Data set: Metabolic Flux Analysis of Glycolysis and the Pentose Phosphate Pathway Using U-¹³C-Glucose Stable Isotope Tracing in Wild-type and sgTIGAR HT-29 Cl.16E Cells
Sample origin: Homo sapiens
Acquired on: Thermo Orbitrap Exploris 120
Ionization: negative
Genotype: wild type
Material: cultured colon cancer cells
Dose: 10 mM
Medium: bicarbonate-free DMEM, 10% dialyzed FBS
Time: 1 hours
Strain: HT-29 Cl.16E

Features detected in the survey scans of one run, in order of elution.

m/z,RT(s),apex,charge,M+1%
338.9291,225,3.0e5,-,-
187.0014,225,2.1e5,-,-
72.0975,225,2.0e5,-,-
139.9756,225,2.0e5,-,-
426.8774,225,1.9e6,1,10
720.8085,225,8.6e5,1,16
748.8488,225,8.0e5,1,16
650.8714,225,7.7e5,-,-
454.9176,225,5.7e5,1,16
116.0717,225,5.6e5,-,-
430.8727,225,2.5e5,-,-
201.0710,225,3.6e5,-,-
626.8267,225,2.7e5,-,-
528.8499,225,2.0e5,-,-
112.0517,225,3.4e5,-,-
221.0529,226,4.2e5,-,-
113.0244,226,9.8e5,-,-
152.9959,227,1.0e6,-,-
185.0762,227,9.8e5,-,-
130.0874,227,8.1e5,-,-
116.0717,228,5.8e5,-,-
924.8328,228,2.8e5,-,-
604.8653,229,3.7e5,1,23
787.7897,229,1.8e5,-,-
686.8109,229,1.3e6,1,20
649.8773,229,6.3e5,-,-
396.9794,229,3.6e5,1,27
1040.7812,229,3.4e5,-,-
299.0025,229,3.2e5,-,-
490.8570,229,2.5e5,-,-
926.8310,229,2.0e5,-,-
588.8340,229,9.8e5,-,-
982.7403,229,4.6e5,-,-
533.9283,229,3.0e5,-,-
788.7847,229,2.2e5,-,-
883.7679,229,2.0e5,-,-
858.7202,229,2.0e5,-,-
82.7619,229,1.9e5,-,-
355.9194,229,1.8e5,-,-
745.8562,230,8.3e5,-,-
846.8263,230,4.1e5,1,29
352.9301,230,2.1e5,-,-
630.9019,230,1.7e6,-,-
784.7880,230,1.2e6,-,-
786.7861,230,8.7e5,-,-
826.8561,230,6.9e5,1,23
632.8996,230,5.9e5,-,-
408.9113,230,5.7e5,-,-
980.7417,230,5.7e5,-,-
506.8883,230,5.3e5,1,16
534.9226,230,5.0e5,1,20
590.8318,230,4.1e5,-,-
845.8311,230,3.1e5,-,-
941.8099,230,2.9e5,-,-
203.0822,230,2.0e5,-,-
606.8601,230,2.0e5,-,-
882.7649,230,9.5e5,-,-
148.0074,230,7.8e5,-,-
884.7632,230,6.5e5,-,-
310.9343,230,6.3e5,1,11
245.9844,230,3.9e5,-,-
944.8035,230,2.6e5,-,-
494.9566,230,2.6e5,1,22
886.7617,230,2.5e5,-,-
152.9959,230,7.7e5,-,-
760.7434,230,2.0e5,-,-
984.7389,230,2.0e5,-,-
532.9249,231,1.7e6,-,-
728.8789,231,1.2e6,1,18
114.0561,231,7.8e5,-,-
828.8541,231,3.3e5,-,-
631.9053,231,3.3e5,-,-
785.7913,231,2.6e5,-,-
338.9690,231,5.3e5,-,-
866.7910,231,2.8e5,1,20
436.9458,231,6.4e5,-,-
337.9744,231,3.4e5,-,-
156.9875,231,3.2e5,-,-
964.7676,231,1.9e5,1,43
250.9728,232,4.5e5,-,-
240.9921,232,2.2e5,-,-
202.0263,232,1.9e5,-,-
148.0074,232,7.0e5,1,7
670.8372,232,3.6e5,-,-
768.8141,232,3.4e5,1,19
544.9039,232,2.9e5,-,-
446.9268,232,2.8e5,1,14
642.8810,232,2.0e5,-,-
86.0070,232,1.8e5,-,-
614.9280,232,3.4e5,-,-
78.9590,232,2.5e5,-,-
712.9049,232,2.1e5,-,-
211.0823,233,9.8e5,1,9
114.0561,233,7.9e5,-,-
516.9510,233,3.3e5,1,16
88.0404,233,4.6e5,-,-
203.0231,233,2.8e5,-,-
320.9970,233,7.8e5,1,9
418.9740,233,5.5e5,1,14
130.0874,233,7.6e5,-,-
223.0200,233,4.2e5,-,-
770.8122,233,1.8e5,-,-
118.0510,234,1.2e6,1,5
217.0030,234,5.8e5,-,-
235.9736,234,2.3e5,-,-
572.8601,234,2.3e5,-,-
253.1445,234,1.7e5,-,-
201.0255,234,1.5e6,-,-
159.9654,234,5.4e5,-,-
119.0170,234,4.5e5,1,10
259.0226,234,2.2e5,-,-
181.0718,234,1.9e5,-,-
305.0231,234,1.8e5,-,-
221.0307,234,1.0e6,1,6
113.0244,234,8.5e5,1,6
161.0455,234,7.9e5,1,8
399.1508,234,5.3e5,1,14
85.0295,234,5.0e5,-,-
311.0984,234,3.8e5,1,12
116.9725,234,3.5e5,-,-
71.0139,234,2.7e5,-,-
118.0412,234,2.4e5,-,-
83.0251,235,2.6e5,-,-
347.0750,235,3.5e5,1,12
298.1296,235,1.8e5,-,-
85.0043,235,5.5e5,-,-
223.0283,235,5.4e5,-,-
159.9654,236,4.6e5,-,-
132.0303,237,3.4e5,1,10
272.0541,237,2.5e5,-,-
242.0435,238,8.2e5,1,7
654.8632,238,1.9e5,1,23
173.0568,239,7.8e5,1,7
116.9725,239,5.1e5,-,-
164.0717,239,2.7e5,-,-
105.0193,240,3.4e5,-,-
162.9399,240,2.7e5,-,-
143.9915,240,3.7e5,-,-
154.9474,240,2.9e5,-,-
119.9470,240,2.2e5,-,-
172.9579,240,2.2e5,-,-
188.0095,241,1.8e5,-,-
146.9660,241,6.0e5,-,-
228.0280,242,4.7e5,-,-
203.9835,243,2.8e5,-,-
231.0025,243,9.2e5,1,8
179.0561,243,4.4e5,-,-
105.0194,243,5.7e5,-,-
71.0139,243,2.4e5,-,-
112.0404,243,1.9e5,-,-
149.0456,243,1.6e6,1,7
188.0096,243,1.2e6,-,-
190.0066,243,4.2e5,1,10
131.0350,243,2.1e5,-,-
92.0345,244,5.7e5,-,-
182.0571,244,3.3e5,1,10
271.0912,244,2.5e5,1,13
288.0701,244,1.2e6,1,12
173.0932,244,3.6e5,1,8
213.0574,244,2.0e5,-,-
77.0154,244,1.9e5,-,-
84.0455,244,1.9e5,-,-
272.0626,244,1.9e5,-,-
294.0571,244,1.8e5,-,-
164.0717,244,3.4e5,-,-
167.0209,244,1.8e5,-,-
139.0433,244,1.1e6,-,-
112.9225,244,3.5e5,-,-
131.0544,245,1.4e6,-,-
305.0231,245,1.7e5,-,-
146.9660,246,8.2e5,-,-
156.9909,246,5.0e5,-,-
143.9915,246,2.1e5,-,-
220.0075,246,1.9e6,1,5
293.0490,246,4.4e5,1,10
293.0216,246,1.8e5,-,-
300.0395,246,4.5e5,1,11
91.0504,246,3.4e5,-,-
298.0004,246,2.2e5,-,-
112.0517,247,4.7e5,-,-
224.9589,247,2.9e5,-,-
347.0750,247,2.4e5,1,13
117.0194,247,9.7e5,1,7
293.0328,247,4.7e5,-,-
217.9524,247,3.7e5,-,-
641.0906,247,1.8e5,-,-
139.0433,247,1.8e6,-,-
116.9286,247,5.2e5,-,-
580.9712,247,4.9e5,-,-
433.9745,247,3.4e5,-,-
587.0259,247,3.2e5,-,-
727.9676,247,2.5e5,-,-
158.9391,247,2.5e5,-,-
396.0186,247,2.0e5,-,-
193.0822,247,1.9e5,-,-
436.1130,247,1.7e6,-,-
418.0007,247,9.3e5,-,-
564.9973,247,9.1e5,-,-
74.0248,247,7.5e5,-,-
92.0345,247,5.3e5,-,-
